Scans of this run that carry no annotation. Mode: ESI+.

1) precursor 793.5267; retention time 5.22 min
• 284.265:6
• 309.282:6
• 537.289:6
• 789.538:6
• 789.574:6
• 790.562:6
• 791.509:16
• 793.528:1000

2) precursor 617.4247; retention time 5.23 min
• 540.003:10
• 617.424:1000

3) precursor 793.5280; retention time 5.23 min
• 309.279:9
• 789.531:9
• 790.533:9
• 790.580:6
• 791.513:83
• 793.528:1000

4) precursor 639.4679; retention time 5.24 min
• 89.055:44
• 133.083:76
• 145.084:66
• 177.111:52
• 189.113:45
• 233.142:21
• 269.246:46
• 283.263:1000
• 284.267:256
• 285.267:21
• 637.428:199
• 639.468:254

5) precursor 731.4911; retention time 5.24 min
• 89.055:51
• 124.077:12
• 133.082:81
• 144.075:14
• 166.086:21
• 177.111:53
• 188.102:16
• 221.136:13
• 283.263:138
• 284.266:64
• 727.528:12
• 728.523:31
• 729.523:18
• 731.491:1000

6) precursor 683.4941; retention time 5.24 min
• 89.054:137
• 124.077:86
• 133.082:361
• 145.085:46
• 155.097:42
• 177.111:163
• 189.109:36
• 199.126:45
• 221.138:86
• 283.263:1000
• 284.267:219
• 309.280:75
• 681.448:100
• 683.497:202

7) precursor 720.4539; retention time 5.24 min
• 89.055:73
• 117.088:45
• 133.082:75
• 144.073:55
• 166.090:37
• 177.113:65
• 210.114:48
• 221.139:56
• 232.131:37
• 322.243:35
• 717.465:34
• 718.459:164
• 718.792:173
• 720.445:1000

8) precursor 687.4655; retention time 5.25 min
• 89.055:76
• 102.063:29
• 124.077:21
• 133.082:113
• 144.075:26
• 146.090:29
• 155.098:25
• 166.088:21
• 177.111:91
• 199.124:21
• 221.138:30
• 283.263:74
• 284.266:52
• 687.465:1000

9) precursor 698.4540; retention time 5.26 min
• 89.054:712
• 124.077:164
• 133.083:1000
• 144.074:321
• 166.087:273
• 177.110:602
• 188.102:265
• 199.122:244
• 210.115:208
• 221.137:351
• 232.127:245
• 254.144:250
• 265.161:195
• 283.261:490

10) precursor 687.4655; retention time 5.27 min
• 89.055:58
• 102.063:16
• 124.076:19
• 133.082:69
• 155.098:17
• 166.087:23
• 177.111:38
• 188.103:22
• 210.116:21
• 221.136:19
• 232.129:22
• 283.264:29
• 284.268:30
• 687.465:1000

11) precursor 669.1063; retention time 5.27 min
• 89.055:687
• 124.078:248
• 133.083:1000
• 146.091:209
• 155.098:245
• 166.089:166
• 168.105:160
• 177.111:814
• 188.102:172
• 199.123:233
• 221.137:343
• 265.163:156
• 309.279:648
• 310.284:282

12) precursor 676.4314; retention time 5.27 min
• 89.054:736
• 117.086:233
• 133.082:1000
• 144.074:184
• 166.089:471
• 177.111:830
• 188.101:631
• 210.115:483
• 221.137:536
• 232.128:306
• 276.154:185
• 322.243:185
• 674.434:857
• 674.769:743

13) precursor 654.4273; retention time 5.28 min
• 89.055:770
• 102.063:176
• 124.078:288
• 133.083:1000
• 146.091:193
• 155.097:330
• 166.087:302
• 177.111:902
• 188.102:216
• 199.125:301
• 210.115:194
• 221.138:494
• 232.128:166
• 243.152:188

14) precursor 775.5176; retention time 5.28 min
• 493.263:6
• 775.517:1000

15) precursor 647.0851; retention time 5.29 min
• 89.055:220
• 133.083:370
• 144.074:77
• 146.090:84
• 166.089:113
• 177.111:264
• 188.102:81
• 199.123:69
• 210.115:85
• 221.137:81
• 643.439:1000
• 644.442:779
• 645.077:107
• 645.440:215

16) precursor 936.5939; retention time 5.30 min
• 89.054:19
• 117.088:6
• 133.082:34
• 177.110:25
• 221.137:18
• 243.150:8
• 265.165:13
• 309.189:9
• 313.313:7
• 357.337:6
• 904.082:6
• 934.111:101
• 934.612:101
• 936.590:1000

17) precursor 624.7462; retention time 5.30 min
• 89.055:333
• 102.064:75
• 124.077:103
• 133.083:436
• 146.091:108
• 155.097:128
• 177.110:331
• 188.102:65
• 199.124:126
• 221.136:156
• 243.150:67
• 309.279:174
• 622.028:1000
• 623.030:184

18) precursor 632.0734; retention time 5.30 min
• 89.055:794
• 124.078:233
• 133.083:1000
• 144.074:433
• 146.092:235
• 155.096:204
• 166.088:444
• 177.110:805
• 188.101:408
• 210.116:268
• 221.136:358
• 232.130:308
• 254.144:212
• 630.405:294

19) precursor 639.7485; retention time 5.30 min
• 89.055:613
• 102.063:204
• 124.078:201
• 133.083:1000
• 155.096:278
• 166.088:298
• 177.110:798
• 188.101:319
• 210.114:195
• 221.136:332
• 232.128:188
• 581.246:210
• 637.306:301
• 637.383:197

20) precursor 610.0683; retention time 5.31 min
• 89.055:770
• 124.077:263
• 133.083:1000
• 144.075:173
• 146.091:236
• 155.097:316
• 166.087:220
• 177.111:889
• 188.101:266
• 199.123:304
• 210.115:161
• 221.137:393
• 232.129:166
• 243.150:155

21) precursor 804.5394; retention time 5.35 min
• 89.055:639
• 117.087:184
• 133.083:1000
• 155.097:256
• 177.110:987
• 199.124:344
• 221.137:689
• 243.151:453
• 265.164:453
• 313.311:282
• 357.337:206
• 802.033:460
• 802.536:433
• 803.038:240

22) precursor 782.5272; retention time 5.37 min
• 89.055:568
• 133.083:1000
• 155.097:232
• 177.111:945
• 199.124:350
• 221.138:714
• 243.151:458
• 265.165:429
• 283.263:190
• 309.191:197
• 313.310:231
• 357.338:170
• 780.022:391
• 780.524:366

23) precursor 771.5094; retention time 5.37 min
• 89.055:680
• 117.087:220
• 133.083:1000
• 144.074:328
• 166.088:380
• 177.110:750
• 188.101:440
• 210.116:364
• 221.137:257
• 232.129:350
• 254.142:299
• 276.155:225
• 377.215:261
• 771.509:715

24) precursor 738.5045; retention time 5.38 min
• 89.055:565
• 117.088:145
• 124.077:163
• 133.083:1000
• 146.092:120
• 155.097:247
• 177.111:909
• 199.124:347
• 221.138:568
• 243.151:326
• 265.164:299
• 283.264:198
• 309.191:141
• 313.311:155

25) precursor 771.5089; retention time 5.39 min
• 89.055:678
• 133.083:1000
• 144.074:314
• 166.089:398
• 177.110:772
• 188.103:385
• 210.116:295
• 221.138:345
• 232.129:325
• 254.143:328
• 276.156:220
• 313.311:291
• 344.255:222
• 771.510:700

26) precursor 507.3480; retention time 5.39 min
• 80.049:177
• 85.096:121
• 87.040:112
• 89.055:797
• 102.063:302
• 111.070:77
• 124.077:436
• 133.083:1000
• 146.092:180
• 155.097:288
• 168.105:91
• 177.111:601
• 199.126:124
• 221.138:156

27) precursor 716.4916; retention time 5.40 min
• 89.055:616
• 117.087:139
• 124.077:135
• 133.083:967
• 155.097:289
• 177.111:1000
• 199.124:470
• 221.138:730
• 243.152:461
• 265.165:383
• 287.178:134
• 309.191:148
• 313.311:189
• 357.337:127

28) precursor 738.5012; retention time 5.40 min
• 89.055:573
• 117.087:176
• 133.083:1000
• 155.097:275
• 177.111:856
• 199.124:348
• 221.137:586
• 243.151:326
• 265.165:339
• 309.190:155
• 313.310:185
• 735.996:338
• 736.496:284
• 736.997:145

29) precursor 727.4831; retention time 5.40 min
• 89.055:785
• 133.083:1000
• 144.074:417
• 166.088:506
• 177.111:728
• 188.102:542
• 210.115:408
• 221.137:312
• 232.129:469
• 254.143:358
• 276.157:276
• 344.256:296
• 377.215:302
• 727.481:771

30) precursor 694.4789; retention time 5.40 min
• 87.039:97
• 89.055:642
• 117.087:121
• 124.078:172
• 133.083:1000
• 146.091:104
• 155.097:271
• 177.111:828
• 199.124:312
• 221.138:465
• 243.151:246
• 265.165:250
• 283.263:222
• 313.311:139

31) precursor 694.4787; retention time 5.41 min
• 89.055:613
• 117.087:134
• 124.077:137
• 133.083:1000
• 155.097:286
• 177.111:976
• 199.125:453
• 221.138:703
• 243.152:434
• 265.165:373
• 309.191:121
• 313.311:185
• 357.337:118
• 582.354:123

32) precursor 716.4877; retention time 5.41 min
• 89.055:624
• 117.087:144
• 133.083:1000
• 146.092:118
• 155.097:276
• 177.110:946
• 199.124:324
• 221.138:537
• 243.152:280
• 265.165:278
• 313.311:164
• 713.983:299
• 714.485:233
• 714.987:115

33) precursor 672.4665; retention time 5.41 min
• 87.039:93
• 89.055:599
• 102.063:130
• 117.088:109
• 124.077:189
• 133.083:1000
• 146.092:138
• 155.097:306
• 177.111:863
• 199.124:358
• 221.138:471
• 243.152:271
• 265.164:215
• 313.311:118

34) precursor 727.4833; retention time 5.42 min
• 89.055:771
• 133.083:1000
• 144.075:303
• 166.088:337
• 177.111:750
• 188.102:390
• 210.115:281
• 221.138:299
• 232.129:328
• 254.141:294
• 276.155:257
• 313.310:255
• 344.255:252
• 727.481:445

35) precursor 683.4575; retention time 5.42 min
• 89.055:903
• 133.083:1000
• 144.074:384
• 166.089:562
• 177.111:751
• 188.102:584
• 210.115:520
• 221.138:265
• 232.129:514
• 254.143:435
• 276.155:329
• 322.243:286
• 344.256:302
• 683.458:630

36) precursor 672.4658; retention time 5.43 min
• 89.055:636
• 117.088:124
• 124.077:150
• 133.083:1000
• 146.091:99
• 155.097:301
• 177.111:966
• 199.125:442
• 221.138:635
• 243.152:350
• 265.164:303
• 309.191:114
• 313.310:142
• 560.342:103

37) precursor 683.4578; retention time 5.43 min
• 89.055:712
• 133.083:1000
• 144.074:330
• 166.088:463
• 177.111:652
• 188.102:526
• 210.116:458
• 221.138:285
• 232.129:442
• 254.143:398
• 276.157:307
• 313.310:219
• 344.256:248
• 683.457:580

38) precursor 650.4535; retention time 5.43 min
• 87.039:100
• 89.055:637
• 102.063:104
• 117.088:109
• 124.077:153
• 133.083:1000
• 146.092:126
• 155.097:313
• 177.111:834
• 199.124:368
• 221.138:486
• 243.151:248
• 265.164:207
• 313.312:118

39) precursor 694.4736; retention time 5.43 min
• 89.055:621
• 117.087:119
• 124.077:131
• 133.083:1000
• 155.097:238
• 177.111:834
• 199.124:331
• 221.138:473
• 243.153:263
• 265.164:235
• 313.310:142
• 691.497:278
• 691.970:300
• 692.480:250

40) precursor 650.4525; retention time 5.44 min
• 87.039:94
• 89.055:608
• 117.088:114
• 124.078:146
• 133.083:1000
• 146.092:95
• 155.097:348
• 177.111:959
• 199.125:457
• 221.138:610
• 243.151:398
• 265.165:305
• 313.310:150
• 538.328:101

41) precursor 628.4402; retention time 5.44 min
• 85.096:91
• 87.039:95
• 89.055:649
• 102.064:124
• 117.087:96
• 124.078:172
• 133.083:1000
• 146.091:109
• 155.097:309
• 177.110:850
• 199.124:351
• 221.138:438
• 243.152:200
• 265.164:168

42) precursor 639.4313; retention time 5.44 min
• 89.055:871
• 133.083:1000
• 144.074:422
• 166.088:586
• 177.111:655
• 188.102:641
• 210.116:510
• 221.138:234
• 232.129:520
• 254.142:431
• 276.156:246
• 377.217:249
• 527.306:259
• 639.431:485

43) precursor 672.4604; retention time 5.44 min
• 89.055:719
• 117.087:138
• 124.078:153
• 133.083:1000
• 146.091:116
• 155.097:259
• 177.111:995
• 199.125:329
• 221.138:545
• 243.151:306
• 265.164:269
• 313.312:134
• 669.954:266
• 670.458:224

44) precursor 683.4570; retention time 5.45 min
• 89.055:712
• 117.087:188
• 133.083:1000
• 144.074:286
• 166.088:330
• 177.111:797
• 188.103:370
• 210.116:262
• 221.138:294
• 232.129:272
• 254.142:292
• 322.241:234
• 344.255:227
• 683.456:392

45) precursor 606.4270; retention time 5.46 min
• 85.096:93
• 89.055:675
• 102.063:107
• 124.077:154
• 133.083:1000
• 146.091:123
• 155.096:340
• 177.111:864
• 199.125:350
• 221.138:470
• 243.151:217
• 265.165:176
• 313.311:82
• 603.445:115

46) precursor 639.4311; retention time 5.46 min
• 89.055:779
• 133.083:1000
• 144.074:411
• 166.089:560
• 177.111:584
• 188.102:488
• 210.116:364
• 221.137:265
• 232.128:418
• 254.142:306
• 276.155:268
• 322.242:231
• 377.215:250
• 639.432:415

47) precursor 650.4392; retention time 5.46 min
• 89.055:580
• 124.077:118
• 133.083:1000
• 155.097:242
• 177.111:889
• 199.124:269
• 221.138:488
• 243.151:239
• 265.164:206
• 313.310:147
• 617.419:126
• 647.472:542
• 647.944:296
• 648.463:283

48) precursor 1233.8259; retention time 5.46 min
• 1229.876:29
• 1230.878:16
• 1231.877:6
• 1233.826:1000

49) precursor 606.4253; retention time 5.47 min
• 89.055:682
• 102.063:106
• 124.077:149
• 133.083:1000
• 146.092:106
• 155.097:364
• 177.111:941
• 199.124:455
• 221.138:599
• 243.151:322
• 265.165:231
• 313.310:113
• 494.301:93
• 603.444:141

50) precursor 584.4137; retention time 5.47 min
• 85.096:85
• 87.039:88
• 89.055:702
• 102.063:130
• 117.087:87
• 124.077:205
• 133.083:1000
• 146.091:138
• 155.097:355
• 177.111:906
• 199.124:397
• 221.138:445
• 243.151:235
• 265.164:138

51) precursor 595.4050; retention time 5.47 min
• 89.055:827
• 133.083:1000
• 144.075:417
• 166.088:639
• 177.110:529
• 188.102:573
• 210.115:509
• 221.137:211
• 232.128:449
• 254.142:327
• 322.242:203
• 377.215:283
• 483.280:260
• 595.405:328

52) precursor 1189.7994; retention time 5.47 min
• 1185.846:23
• 1186.849:14
• 1189.799:1000

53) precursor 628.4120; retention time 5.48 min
• 89.055:110
• 102.064:25
• 124.078:22
• 133.083:152
• 146.091:19
• 155.097:46
• 177.111:124
• 199.125:33
• 221.138:62
• 243.151:36
• 265.166:25
• 595.403:21
• 625.930:41
• 628.409:1000

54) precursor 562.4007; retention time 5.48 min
• 85.096:115
• 89.055:712
• 102.063:124
• 124.078:190
• 133.083:1000
• 146.091:130
• 155.097:460
• 177.111:976
• 199.124:412
• 221.138:467
• 243.151:240
• 265.164:145
• 450.276:89
• 559.419:116

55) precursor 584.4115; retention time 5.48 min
• 85.096:92
• 87.039:87
• 89.055:744
• 102.063:122
• 124.077:149
• 133.083:1000
• 146.091:115
• 155.097:384
• 177.110:902
• 199.124:329
• 221.137:469
• 243.151:182
• 265.164:142
• 472.290:81

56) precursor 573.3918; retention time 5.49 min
• 89.055:1000
• 133.083:874
• 144.074:433
• 166.088:740
• 177.111:567
• 188.102:589
• 210.116:490
• 221.137:234
• 232.128:479
• 254.142:357
• 333.189:226
• 377.216:311
• 461.267:329
• 573.392:287

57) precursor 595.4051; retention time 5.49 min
• 89.055:1000
• 133.083:938
• 144.074:410
• 166.088:619
• 177.110:682
• 188.102:606
• 210.115:479
• 221.137:267
• 232.128:426
• 254.142:334
• 322.241:205
• 377.215:261
• 483.279:220
• 595.406:359

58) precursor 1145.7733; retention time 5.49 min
• 1141.821:26
• 1142.824:14
• 1143.824:5
• 1145.773:1000

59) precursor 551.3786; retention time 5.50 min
• 89.055:933
• 133.083:1000
• 144.074:566
• 166.089:656
• 177.111:581
• 188.101:710
• 210.115:481
• 221.138:201
• 232.129:406
• 254.143:225
• 333.188:212
• 377.216:271
• 439.253:311
• 551.378:252

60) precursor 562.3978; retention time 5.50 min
• 85.096:105
• 89.055:668
• 102.063:99
• 124.077:148
• 133.083:1000
• 146.091:120
• 155.097:317
• 168.105:77
• 177.111:832
• 199.124:328
• 221.137:363
• 243.151:148
• 265.165:114
• 559.419:96

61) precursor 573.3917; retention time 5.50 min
• 85.096:227
• 89.055:992
• 133.083:1000
• 144.074:422
• 166.088:725
• 177.111:680
• 188.102:625
• 210.115:424
• 221.139:249
• 232.129:510
• 254.142:329
• 461.268:248
• 570.406:464
• 573.394:327

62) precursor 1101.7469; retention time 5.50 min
• 1097.793:21
• 1098.797:11
• 1101.747:1000

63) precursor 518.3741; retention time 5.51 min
• 80.049:78
• 85.096:91
• 87.039:75
• 89.055:718
• 102.063:139
• 124.077:205
• 133.083:1000
• 146.092:147
• 155.097:389
• 177.110:852
• 199.124:359
• 221.138:348
• 243.151:114
• 265.165:96

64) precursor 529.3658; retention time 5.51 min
• 85.096:216
• 89.055:1000
• 133.083:987
• 144.074:583
• 166.088:767
• 177.111:556
• 188.101:750
• 210.115:486
• 232.128:383
• 254.143:260
• 333.190:207
• 377.216:278
• 417.240:342
• 529.366:236

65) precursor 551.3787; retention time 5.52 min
• 85.096:165
• 89.055:1000
• 133.082:801
• 144.073:359
• 166.089:438
• 177.111:509
• 188.101:526
• 210.115:410
• 221.137:219
• 232.129:329
• 254.143:278
• 333.189:202
• 377.218:218
• 439.256:241

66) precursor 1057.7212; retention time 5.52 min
• 1053.769:26
• 1054.769:9
• 1057.721:1000

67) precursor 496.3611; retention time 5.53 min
• 80.049:90
• 85.095:106
• 89.055:748
• 102.064:135
• 124.077:197
• 133.083:1000
• 146.091:155
• 155.097:418
• 168.105:75
• 177.110:817
• 199.124:316
• 221.138:308
• 243.151:84
• 265.164:80

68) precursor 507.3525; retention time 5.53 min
• 85.096:185
• 89.055:1000
• 133.083:956
• 144.074:567
• 166.088:655
• 177.111:596
• 188.102:723
• 210.115:425
• 221.137:191
• 232.128:284
• 254.142:195
• 333.188:194
• 377.215:234
• 395.227:259

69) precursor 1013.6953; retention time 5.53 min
• 1009.745:26
• 1010.744:10
• 1013.695:1000

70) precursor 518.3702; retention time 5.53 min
• 85.096:134
• 89.055:916
• 102.063:149
• 117.086:79
• 124.077:268
• 133.083:1000
• 146.091:131
• 155.097:350
• 177.110:911
• 199.125:271
• 221.137:320
• 243.151:117
• 265.164:99
• 406.250:80

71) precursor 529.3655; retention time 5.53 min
• 89.055:680
• 133.084:1000
• 144.075:448
• 166.088:631
• 177.110:727
• 188.102:555
• 210.114:553
• 221.137:244
• 232.130:300
• 254.142:199
• 377.214:312
• 417.241:244
• 526.379:498
• 529.370:183

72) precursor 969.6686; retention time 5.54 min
• 965.717:23
• 966.719:9
• 969.669:1000

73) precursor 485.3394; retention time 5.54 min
• 85.096:218
• 89.055:1000
• 133.083:940
• 144.074:520
• 166.088:756
• 177.110:453
• 188.102:613
• 210.115:318
• 221.138:175
• 232.129:265
• 333.189:172
• 373.216:223
• 377.215:157
• 481.262:173

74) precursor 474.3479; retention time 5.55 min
• 80.049:83
• 85.096:83
• 87.039:66
• 89.055:733
• 102.063:166
• 124.077:175
• 133.083:1000
• 146.091:106
• 155.097:435
• 177.111:576
• 199.125:170
• 221.137:212
• 265.164:70
• 362.223:73

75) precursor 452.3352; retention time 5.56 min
• 80.050:136
• 85.096:100
• 89.055:741
• 102.064:211
• 124.078:212
• 133.083:1000
• 134.086:61
• 146.091:144
• 155.097:338
• 177.111:658
• 199.124:206
• 221.137:169
• 265.164:56
• 340.209:62

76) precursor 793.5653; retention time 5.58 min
• 789.612:9
• 793.565:1000

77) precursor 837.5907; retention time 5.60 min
• 833.636:9
• 837.591:1000

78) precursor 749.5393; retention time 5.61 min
• 749.539:1000
• 749.906:6

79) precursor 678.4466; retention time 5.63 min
• 89.055:779
• 117.087:141
• 124.077:198
• 133.083:1000
• 144.075:164
• 155.097:146
• 166.087:198
• 177.110:853
• 188.101:181
• 199.125:157
• 210.115:131
• 221.137:390
• 232.129:126
• 675.406:145

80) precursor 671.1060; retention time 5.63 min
• 89.055:622
• 124.078:219
• 133.083:1000
• 144.074:228
• 146.091:271
• 155.097:206
• 166.088:247
• 177.110:826
• 188.102:305
• 199.124:247
• 210.115:238
• 221.138:340
• 232.129:270
• 254.143:222

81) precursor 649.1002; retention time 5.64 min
• 87.039:142
• 89.054:733
• 102.063:176
• 117.087:132
• 124.077:252
• 133.083:1000
• 144.074:145
• 146.092:242
• 155.097:295
• 177.111:887
• 188.102:136
• 199.124:296
• 221.137:402
• 243.150:194

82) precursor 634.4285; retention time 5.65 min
• 80.049:105
• 89.055:703
• 102.063:211
• 117.088:104
• 124.077:258
• 133.083:1000
• 146.092:229
• 155.097:286
• 168.104:116
• 177.110:785
• 199.123:282
• 221.137:346
• 243.151:124
• 265.163:115

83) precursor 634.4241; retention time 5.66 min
• 89.055:773
• 102.063:155
• 124.077:281
• 133.083:1000
• 146.092:194
• 155.096:246
• 166.087:145
• 168.105:140
• 177.111:856
• 188.103:136
• 199.125:288
• 221.137:360
• 243.151:140
• 265.165:137

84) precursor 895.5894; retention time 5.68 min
• 89.055:519
• 117.086:194
• 133.083:868
• 144.075:255
• 166.089:342
• 177.110:672
• 188.101:284
• 210.115:222
• 221.137:239
• 232.129:232
• 254.142:214
• 265.164:176
• 341.342:217
• 895.589:1000

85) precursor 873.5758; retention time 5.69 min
• 89.055:586
• 117.087:199
• 133.083:839
• 144.074:279
• 166.088:329
• 177.110:623
• 188.102:316
• 210.116:251
• 221.137:277
• 232.129:215
• 254.143:224
• 341.341:199
• 385.367:185
• 873.574:1000

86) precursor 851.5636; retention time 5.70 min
• 89.055:524
• 117.087:186
• 133.083:906
• 144.075:240
• 166.088:310
• 177.111:717
• 188.101:360
• 210.115:282
• 221.137:297
• 232.129:266
• 254.142:270
• 276.155:221
• 341.343:203
• 851.563:1000

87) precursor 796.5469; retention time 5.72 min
• 89.055:549
• 117.087:150
• 124.078:139
• 133.083:1000
• 146.092:110
• 155.097:241
• 177.110:824
• 199.124:217
• 221.137:478
• 243.151:269
• 265.164:279
• 309.190:110
• 341.341:160
• 385.368:122

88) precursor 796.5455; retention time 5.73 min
• 89.055:618
• 117.087:188
• 124.077:138
• 133.083:1000
• 155.097:235
• 177.110:950
• 199.125:396
• 221.138:705
• 243.151:481
• 265.164:511
• 287.178:174
• 309.191:201
• 341.342:275
• 385.368:179

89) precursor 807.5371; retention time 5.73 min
• 89.055:620
• 133.083:1000
• 144.074:263
• 166.088:415
• 177.111:722
• 188.102:390
• 210.115:299
• 221.137:280
• 232.129:305
• 254.142:288
• 276.155:276
• 341.342:231
• 385.368:203
• 807.537:1000

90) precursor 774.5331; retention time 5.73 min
• 89.055:562
• 117.087:143
• 124.077:157
• 133.083:1000
• 146.091:104
• 155.097:244
• 177.110:894
• 199.124:346
• 221.138:527
• 243.151:309
• 265.164:309
• 309.192:139
• 341.343:188
• 385.368:117

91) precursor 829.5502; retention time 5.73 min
• 89.055:570
• 133.082:1000
• 144.075:232
• 166.088:234
• 177.110:772
• 188.102:232
• 210.116:228
• 221.137:313
• 232.129:208
• 265.165:193
• 341.341:249
• 797.049:182
• 826.513:189
• 829.550:699

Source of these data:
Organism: Homo sapiens
Instrument: maXis
Study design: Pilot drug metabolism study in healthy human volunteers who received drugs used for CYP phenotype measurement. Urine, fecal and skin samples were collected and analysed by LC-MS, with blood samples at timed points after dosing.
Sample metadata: clinical group: healthy; material: skin
Title: DrugMetabolism
